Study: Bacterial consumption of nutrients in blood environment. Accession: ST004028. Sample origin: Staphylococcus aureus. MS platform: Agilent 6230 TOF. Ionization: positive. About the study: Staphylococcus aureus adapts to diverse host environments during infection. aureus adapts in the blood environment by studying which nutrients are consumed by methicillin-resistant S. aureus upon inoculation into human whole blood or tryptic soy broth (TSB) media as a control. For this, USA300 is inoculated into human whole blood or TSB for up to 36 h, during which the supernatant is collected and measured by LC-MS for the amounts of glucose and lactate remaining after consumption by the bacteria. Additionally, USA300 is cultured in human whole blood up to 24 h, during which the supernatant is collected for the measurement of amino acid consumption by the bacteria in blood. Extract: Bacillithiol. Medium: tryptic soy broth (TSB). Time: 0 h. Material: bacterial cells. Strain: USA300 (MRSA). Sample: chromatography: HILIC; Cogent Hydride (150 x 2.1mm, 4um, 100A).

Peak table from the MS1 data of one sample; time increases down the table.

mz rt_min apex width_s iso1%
667.525 1.09 2.7e4 11 -
459.304 1.09 2.5e4 5 -
586.442 1.09 2.4e4 4 -
316.224 1.09 2.4e4 7 -
331.255 1.09 2.2e4 4 -
204.142 1.09 2.1e4 7 -
359.321 1.09 1.7e4 7 -
421.348 1.11 3.5e4 14 -
376.263 1.11 3.2e4 7 -
195.173 1.11 3.2e4 7 -
264.093 1.11 2.4e4 6 -
207.175 1.11 2.3e4 5 -
373.228 1.11 2.1e4 6 -
661.156 1.11 2.1e4 5 -
322.189 1.11 1.7e4 10 -
495.241 1.12 3.7e4 8 -
536.273 1.12 3.1e4 6 -
193.158 1.12 3.1e4 11 -
172.128 1.12 2.7e4 5 -
478.226 1.12 2.6e4 7 -
325.322 1.12 2.6e4 8 -
215.164 1.12 2.5e4 6 -
597.419 1.12 2.2e4 7 -
655.456 1.12 2.0e4 7 -
478.295 1.12 1.9e4 10 -
175.123 1.12 1.9e4 13 -
435.365 1.12 1.6e4 13 -
159.153 1.14 3.6e4 9 -
890.643 1.14 3.5e4 8 65
1115.614 1.14 3.4e4 5 -
183.174 1.14 2.9e4 6 -
169.156 1.14 2.4e4 6 -
185.119 1.16 3.5e4 9 -
322.297 1.16 3.3e4 7 -
185.152 1.16 2.9e4 6 -
125.096 1.16 2.6e4 10 -
410.349 1.16 2.2e4 9 -
141.092 1.16 1.9e4 10 -
856.566 1.16 1.8e4 9 -
573.427 1.16 1.6e4 7 -
541.242 1.16 1.5e4 342 -
214.182 1.16 1.5e4 9 -
155.109 1.17 3.3e4 10 -
706.496 1.17 3.3e4 16 68
451.364 1.17 2.9e4 9 -
169.123 1.17 2.9e4 10 -
631.470 1.17 2.8e4 12 -
141.127 1.17 2.6e4 11 -
380.336 1.17 2.4e4 11 -
167.131 1.17 2.4e4 6 -
155.140 1.17 2.2e4 8 -
468.392 1.17 2.0e4 8 -
157.128 1.17 2.0e4 10 -
151.115 1.17 1.8e4 8 -
910.644 1.17 1.8e4 8 -
731.503 1.17 1.7e4 7 -
689.512 1.19 3.1e4 14 46
531.390 1.19 3.0e4 12 -
747.549 1.19 2.6e4 14 58
801.566 1.19 2.5e4 14 59
424.357 1.19 2.4e4 10 -
695.475 1.19 2.4e4 7 -
180.139 1.19 2.3e4 7 -
526.428 1.19 2.1e4 20 -
637.410 1.19 2.1e4 6 -
753.501 1.19 2.0e4 6 -
585.272 1.19 1.9e4 294 -
532.394 1.19 1.8e4 5 -
425.358 1.19 1.7e4 6 -
579.369 1.19 1.7e4 5 -
408.323 1.19 1.6e4 6 -
924.665 1.19 1.6e4 16 -
222.145 1.19 1.4e4 10 -
240.199 1.19 1.4e4 5 -
335.279 1.21 3.6e4 4 -
764.570 1.21 3.2e4 21 56
209.106 1.21 2.4e4 7 -
589.442 1.21 1.9e4 14 -
136.111 1.21 1.9e4 28 -
150.125 1.21 1.9e4 8 -
179.159 1.21 1.9e4 8 -
913.619 1.21 1.6e4 5 -
187.222 1.21 1.3e4 6 -
826.219 1.21 1.3e4 9 -
263.185 1.21 1.3e4 13 -
520.345 1.21 1.3e4 330 -
768.160 1.21 1.2e4 8 -
93.090 1.22 3.5e4 48 -
619.440 1.22 2.5e4 7 -
188.127 1.22 2.1e4 7 -
57.022 1.22 1.8e4 295 -
614.480 1.22 1.7e4 8 -
108.080 1.22 1.6e4 17 -
805.591 1.22 1.5e4 10 82
343.218 1.22 1.5e4 5 -
484.391 1.22 1.4e4 5 -
694.495 1.24 3.1e4 16 -
186.141 1.24 2.0e4 7 -
165.141 1.24 1.7e4 27 -
110.097 1.24 1.6e4 7 -
